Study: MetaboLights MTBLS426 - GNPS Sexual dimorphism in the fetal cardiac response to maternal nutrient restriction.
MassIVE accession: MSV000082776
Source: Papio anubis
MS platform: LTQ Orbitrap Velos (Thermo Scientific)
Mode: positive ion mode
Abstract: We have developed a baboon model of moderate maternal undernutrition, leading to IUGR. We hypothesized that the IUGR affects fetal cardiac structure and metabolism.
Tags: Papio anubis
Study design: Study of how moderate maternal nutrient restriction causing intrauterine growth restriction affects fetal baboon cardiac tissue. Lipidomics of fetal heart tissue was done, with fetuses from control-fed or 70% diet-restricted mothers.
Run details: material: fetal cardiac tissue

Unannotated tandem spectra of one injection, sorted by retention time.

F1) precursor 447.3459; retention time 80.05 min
BIG PEAKS (above 50% of base peak)	141.0642	289.1220
MID-SIZE PEAKS (10-50%)	85.0717	99.0784	307.2300
SMALL PEAKS (below 10%)	148.9618	429.4465

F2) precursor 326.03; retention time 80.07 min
BIG PEAKS (above 50% of base peak)	266.0093	308.2966
MID-SIZE PEAKS (10-50%)	267.1279	268.2513	309.3266
SMALL PEAKS (below 10%)	137.1583	167.1393	181.1022	182.1096	183.1535	190.1720	238.1707	240.2472	240.9299	251.2271	253.1963	280.2676	284.1543	298.2998

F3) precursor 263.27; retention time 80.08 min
BIG PEAKS (above 50% of base peak)	132.1382
MID-SIZE PEAKS (10-50%)	205.0062	220.9749	222.9767
SMALL PEAKS (below 10%)	138.0004	179.0268

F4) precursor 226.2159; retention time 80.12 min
BIG PEAKS (above 50% of base peak)	166.0728
MID-SIZE PEAKS (10-50%)	96.0859	98.0264	100.0920	125.1024	140.1773	156.1199	167.1287	180.1661	181.1199	185.0866	193.0492
SMALL PEAKS (below 10%)	82.0581	119.0133	123.0216	168.1330	182.1304	194.1513	196.1613	198.1881

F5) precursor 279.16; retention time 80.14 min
BIG PEAKS (above 50% of base peak)	149.0231	261.0603
MID-SIZE PEAKS (10-50%)	144.9927	204.2547	238.1041	261.2182

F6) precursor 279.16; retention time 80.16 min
BIG PEAKS (above 50% of base peak)	205.0444
MID-SIZE PEAKS (10-50%)	149.0051	167.0805	243.2133	261.2053
SMALL PEAKS (below 10%)	123.0271	153.0797	203.2152	219.1732	221.0046	227.7961	235.0657	251.2134	262.2802

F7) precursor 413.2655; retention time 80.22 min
BIG PEAKS (above 50% of base peak)	301.1445
MID-SIZE PEAKS (10-50%)	302.2231	353.3030	395.3896
SMALL PEAKS (below 10%)	171.0385	188.9928	255.1997	355.2299	396.3868

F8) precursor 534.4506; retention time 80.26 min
BIG PEAKS (above 50% of base peak)	474.4409	516.6627
MID-SIZE PEAKS (10-50%)	447.3866	449.2261	450.3342	475.4353	476.3208	489.4799	492.4750	498.5657	499.5694	517.5016
SMALL PEAKS (below 10%)	263.1746	339.3406	414.9227	457.3970	461.5323	477.1122	481.4908	491.3465	509.3403	525.2437

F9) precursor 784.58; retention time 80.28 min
BIG PEAKS (above 50% of base peak)	183.9827	725.6776
MID-SIZE PEAKS (10-50%)	601.6985	724.7209
SMALL PEAKS (below 10%)	699.3508	726.6375	766.9495

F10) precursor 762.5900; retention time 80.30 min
BIG PEAKS (above 50% of base peak)	184.0184
MID-SIZE PEAKS (10-50%)	185.0774
SMALL PEAKS (below 10%)	186.0115	378.4301	478.4253	506.4730	621.6111	702.9800	719.6401	744.6822	745.8015

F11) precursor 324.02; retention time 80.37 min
BIG PEAKS (above 50% of base peak)	264.9867
MID-SIZE PEAKS (10-50%)	222.9765	264.0028

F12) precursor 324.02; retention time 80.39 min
BIG PEAKS (above 50% of base peak)	264.0480	265.0075	305.3305	306.2956
MID-SIZE PEAKS (10-50%)	123.0985	163.1045	179.0126	210.2425	251.1500	266.0154	280.2267	282.1431	288.1873	307.2079
SMALL PEAKS (below 10%)	100.9959	138.0015	180.0584	194.1851	235.2636	261.2392	263.1605	296.2543

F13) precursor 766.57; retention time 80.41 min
BIG PEAKS (above 50% of base peak)	184.0291	625.6616	707.6529
MID-SIZE PEAKS (10-50%)	723.7671	749.7055
SMALL PEAKS (below 10%)	509.7041	521.6768	526.4634	624.7675	708.7494	748.6800

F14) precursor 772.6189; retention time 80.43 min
BIG PEAKS (above 50% of base peak)	184.0311
MID-SIZE PEAKS (10-50%)	631.8033	729.6818	755.8468
SMALL PEAKS (below 10%)	412.3525	504.4656	629.7119	649.5322	713.7604	714.8238	730.6725	754.1251	754.9359	764.4306

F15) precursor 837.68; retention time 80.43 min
BIG PEAKS (above 50% of base peak)	654.6143
MID-SIZE PEAKS (10-50%)	146.9817	778.6064
SMALL PEAKS (below 10%)	184.0731

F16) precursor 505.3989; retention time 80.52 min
BIG PEAKS (above 50% of base peak)	445.3828	447.2748	487.5457
MID-SIZE PEAKS (10-50%)	281.1908	293.3638	301.1311	364.3954	448.5067	469.7903	486.6840	488.4201	497.4180
SMALL PEAKS (below 10%)	311.0957	325.2129	351.3348	395.3580	411.4095	421.3452	439.3881	449.4349	452.8826	489.2217

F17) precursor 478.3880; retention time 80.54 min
BIG PEAKS (above 50% of base peak)	419.3408	460.4035	461.3390
MID-SIZE PEAKS (10-50%)	308.1346	349.2833	351.3456	367.4071	393.3658	418.3207	421.3752	443.3225
SMALL PEAKS (below 10%)	293.2539	305.3628	346.2973	390.8513	396.1782	404.8635	417.3461	432.3623	434.4953	435.4042	462.3830

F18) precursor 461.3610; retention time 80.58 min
BIG PEAKS (above 50% of base peak)	141.0798	155.0761	289.2754	303.1103	321.3788	403.2802	443.3864
MID-SIZE PEAKS (10-50%)	99.0639	149.0558	307.3019	401.1192	419.2690	444.3565	453.3840
SMALL PEAKS (below 10%)	113.1043	161.0828	167.1373	255.1470	271.2066	304.0363	363.3367	452.1189

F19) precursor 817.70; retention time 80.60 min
BIG PEAKS (above 50% of base peak)	183.9832	758.6516
MID-SIZE PEAKS (10-50%)	185.0433	676.6848	774.6338	799.8581	800.6964
SMALL PEAKS (below 10%)	186.0771	634.6581	694.7708	757.7906	759.6961	773.8339

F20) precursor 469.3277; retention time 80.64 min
BIG PEAKS (above 50% of base peak)	329.1973	409.1845	451.2950	452.3955
MID-SIZE PEAKS (10-50%)	330.2658	331.2310	410.3276	411.4727	430.6721	439.4283	460.8655
SMALL PEAKS (below 10%)	106.9561	123.9364	179.1220	213.0510	253.1890	333.2905	352.4367	395.4063	408.1553	427.3018	433.3139

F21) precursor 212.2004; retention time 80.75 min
BIG PEAKS (above 50% of base peak)	194.1566
MID-SIZE PEAKS (10-50%)	72.0926	140.1719	148.0391	155.0361	170.0344	176.0446	195.0146
SMALL PEAKS (below 10%)	58.0121	60.0591	83.0724	114.0186	116.0973	137.0805	166.0977	168.0061	170.9513

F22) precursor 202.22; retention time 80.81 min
BIG PEAKS (above 50% of base peak)	142.1482
MID-SIZE PEAKS (10-50%)	143.1262	156.0238	184.1198	185.1524
SMALL PEAKS (below 10%)	101.0046	115.0064	160.1952

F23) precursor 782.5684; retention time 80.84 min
BIG PEAKS (above 50% of base peak)	184.0732
MID-SIZE PEAKS (10-50%)	146.9818	577.5186	599.4996
SMALL PEAKS (below 10%)	723.4880

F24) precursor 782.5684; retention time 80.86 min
BIG PEAKS (above 50% of base peak)	723.5992
MID-SIZE PEAKS (10-50%)	184.0131	599.6840
SMALL PEAKS (below 10%)	722.5845	724.5579

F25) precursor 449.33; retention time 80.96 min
BIG PEAKS (above 50% of base peak)	389.3503	431.5216
MID-SIZE PEAKS (10-50%)	85.0839	99.1121	141.1257	142.1178	143.1493	179.0319	289.3022	290.2198	291.2650	308.3621	309.3515	383.3845	387.2402	391.2874	403.4793	420.8211
SMALL PEAKS (below 10%)	235.2010	263.3001	408.3922	432.5087

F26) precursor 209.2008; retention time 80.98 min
BIG PEAKS (above 50% of base peak)	191.1920
MID-SIZE PEAKS (10-50%)	148.9799	167.0661	167.9352	182.1935
SMALL PEAKS (below 10%)	100.1172	108.9687	112.9675	121.1378	165.8711	177.1844	191.9630

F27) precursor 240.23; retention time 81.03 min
BIG PEAKS (above 50% of base peak)	181.0573	181.9332
MID-SIZE PEAKS (10-50%)	100.0783	156.2035	180.1372	197.1509	198.0569	222.0851	223.1642
SMALL PEAKS (below 10%)	68.9189	98.1367	139.0829	140.0732	141.0804	169.1960	170.1238	178.9800	184.1826	194.0835	205.2458	208.0924	224.1154

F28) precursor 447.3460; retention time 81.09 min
BIG PEAKS (above 50% of base peak)	141.0349	289.1043
MID-SIZE PEAKS (10-50%)	85.0363	99.0320	307.2002
SMALL PEAKS (below 10%)	148.9352	429.4264

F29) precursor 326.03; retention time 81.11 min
BIG PEAKS (above 50% of base peak)	265.9614
MID-SIZE PEAKS (10-50%)	266.9597	268.2334	284.1756	308.3127	309.2095
SMALL PEAKS (below 10%)	101.1128	170.0908	194.1022	195.0543	202.8420	205.2110	233.2092	240.1078	252.0892	269.0933	278.0973	282.2914	289.2137	293.1951	296.2715	311.1371

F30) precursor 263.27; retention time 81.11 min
BIG PEAKS (above 50% of base peak)	132.1382
MID-SIZE PEAKS (10-50%)	205.0062	222.9765
SMALL PEAKS (below 10%)	138.0008	179.0266	220.9751

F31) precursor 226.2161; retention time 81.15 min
BIG PEAKS (above 50% of base peak)	166.1067	208.2424
MID-SIZE PEAKS (10-50%)	86.1091	136.1410	141.1679	181.0540	185.0608	199.0808
SMALL PEAKS (below 10%)	95.0493	111.0147	125.1047	153.1972	155.0980	163.1187	179.1759	191.2232	209.1876

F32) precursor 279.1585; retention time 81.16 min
BIG PEAKS (above 50% of base peak)	149.0232	201.0463
MID-SIZE PEAKS (10-50%)	95.0848	97.0646	172.8437	207.9774	261.0576

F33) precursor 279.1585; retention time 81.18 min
BIG PEAKS (above 50% of base peak)	205.0986	261.2111
MID-SIZE PEAKS (10-50%)	149.0692	167.0246	243.3000
SMALL PEAKS (below 10%)	95.1190	133.1468	145.1372	151.9207	170.8389	173.0831	181.0915	192.1473	204.1685	219.2097	233.0883	235.2278

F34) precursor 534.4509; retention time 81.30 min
BIG PEAKS (above 50% of base peak)	516.5465	517.3892
MID-SIZE PEAKS (10-50%)	191.1991	245.2772	419.4256	449.3697	461.3092	471.6757	474.5310	475.4257	476.5276	477.4283	488.7502	490.4277	492.3596	499.3239
SMALL PEAKS (below 10%)	417.4905	436.5029	459.4828	478.3608	479.4161	504.6799

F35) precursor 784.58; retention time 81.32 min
BIG PEAKS (above 50% of base peak)	183.9971	725.6426
MID-SIZE PEAKS (10-50%)	601.7322	724.7335
SMALL PEAKS (below 10%)	184.9148	525.2802	529.8296	600.6942	643.7589	766.8540	767.6808

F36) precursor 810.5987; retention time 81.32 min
BIG PEAKS (above 50% of base peak)	184.0732
MID-SIZE PEAKS (10-50%)	146.9818	626.5842	627.5942
SMALL PEAKS (below 10%)	605.5499	627.5272	750.5790	751.5995

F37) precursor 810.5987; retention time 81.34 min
BIG PEAKS (above 50% of base peak)	751.6642
MID-SIZE PEAKS (10-50%)	183.9940	537.5477	627.6133	750.6754	752.6171
SMALL PEAKS (below 10%)	523.5443	551.5745	565.5944	725.7115	793.0630

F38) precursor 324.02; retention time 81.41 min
BIG PEAKS (above 50% of base peak)	264.9869
MID-SIZE PEAKS (10-50%)	222.9765	264.0030

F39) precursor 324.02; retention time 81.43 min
BIG PEAKS (above 50% of base peak)	263.9062	265.0428	306.3768	307.2672
MID-SIZE PEAKS (10-50%)	179.0265	198.1491	231.1874	266.0609	267.1316	278.2665	287.2132	293.3177	295.1476	296.2526
SMALL PEAKS (below 10%)	155.0681	162.0803	226.1944	249.2650	276.2602	279.1145	288.7065	309.0191

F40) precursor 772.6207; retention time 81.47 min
BIG PEAKS (above 50% of base peak)	183.9943
MID-SIZE PEAKS (10-50%)	631.6741	729.5969	730.6361	754.6793
SMALL PEAKS (below 10%)	184.9073	504.4780	508.5803	629.5445	630.7856	649.6392	712.6081	713.5831	728.7098	755.6944

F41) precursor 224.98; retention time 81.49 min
BIG PEAKS (above 50% of base peak)	179.1259	207.2540
MID-SIZE PEAKS (10-50%)	123.0619	183.1294	183.9810	189.1566	197.1744
SMALL PEAKS (below 10%)	69.0502	83.0059	84.9218	99.0450	153.9726	165.0987	167.0573	168.1332	169.1944	195.2082	202.1758

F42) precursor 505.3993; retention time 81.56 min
BIG PEAKS (above 50% of base peak)	487.5821
MID-SIZE PEAKS (10-50%)	445.2977	446.4035	447.2751	461.4435	469.4253	486.7191	488.3869	496.4677	497.1179
SMALL PEAKS (below 10%)	194.0671	211.2087	251.1535	322.6615	355.2968	375.6585	417.4498	426.2119	448.2211	453.5044	460.5506	477.4646

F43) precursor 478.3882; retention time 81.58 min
BIG PEAKS (above 50% of base peak)	419.3543	460.4211	461.5541
MID-SIZE PEAKS (10-50%)	271.1005	297.3309	337.3746	343.0167	347.4145	348.3187	364.2885	366.3664	397.3646	403.4094	417.4233	418.3683	420.3162	421.4673	435.3322	443.3721	448.4215	462.5200	469.4064

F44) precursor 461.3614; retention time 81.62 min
BIG PEAKS (above 50% of base peak)	289.1073	303.1703	443.3913
MID-SIZE PEAKS (10-50%)	85.1024	99.1114	141.0495	149.0309	155.1612	307.2492	321.2416	401.2248	403.3258	444.3554
SMALL PEAKS (below 10%)	113.1091	167.0811	178.0219	286.7574	301.2974	404.3277	419.3589	440.9140	453.3900

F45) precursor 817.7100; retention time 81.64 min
BIG PEAKS (above 50% of base peak)	183.9898	758.6197
MID-SIZE PEAKS (10-50%)	185.0751	676.6595	774.6887	799.7983
SMALL PEAKS (below 10%)	186.1078	371.2478	693.7734	757.7171	759.6390	800.8622

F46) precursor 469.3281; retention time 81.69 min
BIG PEAKS (above 50% of base peak)	329.2333
MID-SIZE PEAKS (10-50%)	409.2000	440.0365	451.3803	452.4009
SMALL PEAKS (below 10%)	171.0134	185.1418	330.2989	337.2934	381.4231	382.3073	384.0819	391.4530	395.3783	410.2862	411.0663	427.0716	430.5004	439.3530	453.4515	460.4779	461.1952

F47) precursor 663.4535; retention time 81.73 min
BIG PEAKS (above 50% of base peak)	495.2657	551.3284
MID-SIZE PEAKS (10-50%)	439.2035	607.3907

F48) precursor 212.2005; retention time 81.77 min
BIG PEAKS (above 50% of base peak)	86.1110	194.1460	195.1505
MID-SIZE PEAKS (10-50%)	143.1006	155.0225	170.0771	184.0815
SMALL PEAKS (below 10%)	88.0372	98.0287	127.0918	153.1518	156.0112

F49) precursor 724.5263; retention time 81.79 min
BIG PEAKS (above 50% of base peak)	364.2705
MID-SIZE PEAKS (10-50%)	361.2851	706.6943
SMALL PEAKS (below 10%)	266.2490	600.7584	666.5901	681.6531

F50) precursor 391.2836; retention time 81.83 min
BIG PEAKS (above 50% of base peak)	148.9508	279.1558
MID-SIZE PEAKS (10-50%)	71.0750	113.0572	166.9731	261.0215
SMALL PEAKS (below 10%)	373.3918

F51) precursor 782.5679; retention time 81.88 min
BIG PEAKS (above 50% of base peak)	184.0731
MID-SIZE PEAKS (10-50%)	146.9817	577.5179	599.4991
SMALL PEAKS (below 10%)	723.4877

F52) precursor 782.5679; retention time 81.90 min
BIG PEAKS (above 50% of base peak)	723.6500
MID-SIZE PEAKS (10-50%)	184.0242	599.6609
SMALL PEAKS (below 10%)	523.6749	722.6626	724.6689

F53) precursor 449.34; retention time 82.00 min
BIG PEAKS (above 50% of base peak)	431.4743
MID-SIZE PEAKS (10-50%)	85.1048	99.1168	141.1157	142.1327	290.2890	291.2875	308.2345	389.3348	391.3418	432.3855	433.3230
SMALL PEAKS (below 10%)	100.1193	143.1153	309.3635	335.1555	351.3936	369.4309	390.3070	403.3772	405.2096	418.9684

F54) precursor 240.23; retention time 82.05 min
BIG PEAKS (above 50% of base peak)	180.1555	181.0170	181.9504	222.1767
MID-SIZE PEAKS (10-50%)	86.0575	100.1359	151.9530	169.2168	182.9346	194.1484	196.0461	198.1334	198.8613	209.2088	223.0704
SMALL PEAKS (below 10%)	72.0766	109.0889	179.1595	200.0985	206.2175	211.1683	212.1954

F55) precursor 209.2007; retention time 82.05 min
BIG PEAKS (above 50% of base peak)	209.2008
MID-SIZE PEAKS (10-50%)	100.1118
SMALL PEAKS (below 10%)	139.1230	153.1385	182.1902

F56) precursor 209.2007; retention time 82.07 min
BIG PEAKS (above 50% of base peak)	191.1857
MID-SIZE PEAKS (10-50%)	149.1090	151.1973
SMALL PEAKS (below 10%)	99.0919	111.1040	135.1370	139.0994	165.1122	181.1360	185.9226	192.1281

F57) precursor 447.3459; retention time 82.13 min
BIG PEAKS (above 50% of base peak)	141.0671	289.1034
MID-SIZE PEAKS (10-50%)	85.0147	99.0557	307.1725
SMALL PEAKS (below 10%)	148.9923	429.4782

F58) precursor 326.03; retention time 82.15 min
BIG PEAKS (above 50% of base peak)	266.0288
MID-SIZE PEAKS (10-50%)	267.1050	284.2207	308.3239	309.2138
SMALL PEAKS (below 10%)	88.0355	137.1215	167.0242	171.0724	179.0759	181.1101	183.0605	202.0237	219.1382	239.1719	240.0679	241.1466	248.1352	252.2356	268.0678	278.1819	281.1494

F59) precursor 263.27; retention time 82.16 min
BIG PEAKS (above 50% of base peak)	132.1383
MID-SIZE PEAKS (10-50%)	205.0061	222.9767
SMALL PEAKS (below 10%)	138.0003	179.0272	220.9749

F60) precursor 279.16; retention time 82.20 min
BIG PEAKS (above 50% of base peak)	149.0232
MID-SIZE PEAKS (10-50%)	95.0856	151.0533	163.1105	219.1387	261.0585

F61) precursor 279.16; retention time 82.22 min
BIG PEAKS (above 50% of base peak)	166.9815	205.0771	261.2931
MID-SIZE PEAKS (10-50%)	149.0679	233.1235	243.2858
SMALL PEAKS (below 10%)	121.0708	147.0994	152.8511	181.1630	194.1715	209.0832	220.1509	221.1779	236.0422	237.2243

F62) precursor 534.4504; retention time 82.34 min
BIG PEAKS (above 50% of base peak)	516.5777	517.4496
MID-SIZE PEAKS (10-50%)	174.9007	197.1163	416.1086	449.3662	460.3124	461.3538	474.5649	477.2875	499.6638	518.5471	525.2903	526.4172
SMALL PEAKS (below 10%)	255.1223	394.3168	395.2683	428.4915	445.8596	476.2468	478.4638	492.6004

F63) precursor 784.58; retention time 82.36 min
BIG PEAKS (above 50% of base peak)	184.0119	725.6526
MID-SIZE PEAKS (10-50%)	601.6304	724.7277
SMALL PEAKS (below 10%)	502.6129	726.6172	727.5434	766.1532	766.9015	767.9479
